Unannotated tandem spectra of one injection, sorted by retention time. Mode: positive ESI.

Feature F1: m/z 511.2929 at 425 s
511.2916=100|509.3089=83|508.3089=10|327.2903=7|321.2059=10|
265.1779=13|187.1455=6|165.0919=7|125.0969=7|121.1025=8

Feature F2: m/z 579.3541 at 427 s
579.3530=100|577.3401=97|576.3661=20|576.3263=16|461.2617=9|
439.2304=7|363.2181=8|275.1271=8|227.1273=6|97.1015=7

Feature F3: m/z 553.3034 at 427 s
553.3018=100|551.3221=63|551.2328=9|550.3560=19|550.3100=14|
423.2019=9|379.2060=19|365.1955=15|227.1286=12|133.1024=10

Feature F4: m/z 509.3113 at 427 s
509.3120=100|507.3288=63|507.2952=62|506.3091=15|267.1208=14|
265.1795=9|195.0044=20|145.1015=9|125.0965=13|109.1012=9

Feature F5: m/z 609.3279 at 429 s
609.3289=100|607.3707=72|606.3702=33|493.2440=14|481.2449=17|
455.2252=14|439.2288=21|423.2368=17|367.2119=15|227.1271=10

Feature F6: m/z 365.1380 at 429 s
365.1389=100|363.2467=4|363.2169=5|245.0713=4|201.1236=5|
175.1129=4|149.0969=4|147.1176=5|133.1028=6|119.0852=5

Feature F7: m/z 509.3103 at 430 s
509.3134=100|507.3261=31|507.2777=56|506.3175=7|415.2249=12|
314.2783=7|313.2762=41|269.0435=10|195.0034=60|176.9933=33

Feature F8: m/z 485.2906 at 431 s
314.2795=21|313.2754=100|239.2379=5|227.1282=5|173.0220=5|
155.0111=12|98.9847=6

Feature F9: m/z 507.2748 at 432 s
507.2786=88|505.3181=77|504.3040=15|452.2226=19|415.2238=20|
314.2776=17|313.2755=81|269.0407=16|195.0034=100|176.9930=63

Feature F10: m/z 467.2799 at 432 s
465.2861=68|464.2742=12|328.2974=14|327.2907=100|314.2765=15|
313.2766=33|296.2970=12|155.0117=41|125.0975=12|98.9867=11

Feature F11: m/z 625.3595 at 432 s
625.3610=7|623.0367=25|622.0325=100|558.0208=5|540.0096=13|
477.9913=5

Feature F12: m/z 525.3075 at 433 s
525.3071=100|523.2993=53|522.3484=11|522.3265=10|337.2010=12|
281.1739=19|267.1231=7|211.0936=11|184.0745=36|171.1039=11

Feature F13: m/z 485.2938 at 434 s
485.2927=7|448.3262=13|339.2696=16|321.2585=8|314.2790=24|
313.2750=100|192.1022=7|155.0118=15|110.0603=9|98.9856=9

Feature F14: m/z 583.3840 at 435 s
583.3851=100|581.3676=64|580.3582=9|395.2763=4|339.2506=3|
227.1286=6|179.1056=3|171.0987=3|123.0802=3|121.0997=3

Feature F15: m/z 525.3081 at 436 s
525.3063=100|523.3286=11|523.2909=6|522.3531=2|522.3123=3|
281.1743=2|184.0725=4|171.1014=2|125.0981=2|95.0864=2

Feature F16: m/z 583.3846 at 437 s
583.3857=100|581.3636=67|580.3531=17|395.2814=6|339.2513=7|
291.1983=5|285.1302=4|245.1376=7|227.1279=8|125.0976=4

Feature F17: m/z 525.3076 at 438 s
525.3078=100|523.3246=17|522.3295=5|227.1298=2|163.1125=2|
155.1066=3|133.1000=2|125.0967=2|121.1012=3|107.0871=3

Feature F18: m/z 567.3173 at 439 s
567.3177=100|565.3717=31|565.3029=81|564.3586=16|437.2184=9|
391.2130=9|379.2124=23|377.1955=7|227.1286=7|211.0950=14

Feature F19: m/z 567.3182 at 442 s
567.3167=100|565.3726=27|565.3087=14|564.3616=6|423.1997=5|
394.2301=5|393.2273=15|379.2105=15|211.0946=6|197.0798=5

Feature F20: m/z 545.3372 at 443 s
527.3246=31|401.2187=52|383.2094=61|371.2438=62|357.2286=40|
227.1288=100|213.1134=92|171.1025=61|157.0865=61|125.0974=45

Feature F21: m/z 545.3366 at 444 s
543.3345=34|401.2190=54|383.2086=48|371.2461=57|357.2291=45|
227.1291=100|213.1134=88|171.1027=72|157.0872=62|125.0975=46

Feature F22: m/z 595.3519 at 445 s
595.3526=100|593.6796=6|593.3698=28|592.3605=12|517.3741=7|
451.2451=3|435.2688=4|411.2401=4|163.1091=3|125.0976=4

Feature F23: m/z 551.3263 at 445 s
551.3242=100|549.3437=35|548.3632=19|475.2185=7|451.2311=4|
290.2118=11|193.1228=21|192.1401=13|163.1118=4|125.0959=9

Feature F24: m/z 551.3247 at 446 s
551.3237=100|549.3447=36|548.3633=19|475.2175=5|391.2104=10|
290.2127=11|227.1290=7|193.1228=16|192.1376=8|125.0971=9

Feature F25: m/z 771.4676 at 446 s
771.4655=100|769.4736=12|768.4445=9|767.4464=2|641.2795=3|
291.2337=2|245.1389=2|227.1280=5|171.1021=3|133.0854=2

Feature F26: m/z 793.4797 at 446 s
793.4765=100|791.4590=19|790.4572=6|789.5090=2|321.2345=2|
227.2027=3|227.1256=3|211.0951=2|133.0849=3|125.0975=1

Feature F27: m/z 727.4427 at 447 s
727.4390=100|725.4191=10|724.4357=5|397.2241=3|247.2110=2|
227.1291=8|189.1111=2|171.1031=3|133.0865=3|125.0958=2

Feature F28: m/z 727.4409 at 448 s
727.4389=100|725.4191=12|724.4387=5|397.2251=2|228.2050=2|
227.2009=9|227.1285=8|171.1024=3|133.0875=3|125.0962=2

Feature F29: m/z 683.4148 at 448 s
683.4134=100|681.4116=7|680.4168=3|247.2071=1|227.2020=3|
227.1275=2|171.1036=1|133.0862=2|125.0965=1|89.0608=2

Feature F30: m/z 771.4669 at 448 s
771.4652=100|769.4602=27|768.4373=22|767.4594=4|399.2878=18|
245.1429=4|227.2009=28|227.1287=14|171.1032=4|133.0874=6

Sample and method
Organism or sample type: Homo sapiens
Acquired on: maXis
Preparation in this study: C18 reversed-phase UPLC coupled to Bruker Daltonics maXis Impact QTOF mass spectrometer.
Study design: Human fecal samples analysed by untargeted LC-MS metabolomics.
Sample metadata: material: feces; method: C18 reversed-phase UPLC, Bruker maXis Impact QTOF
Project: ONR - Human- QTOF
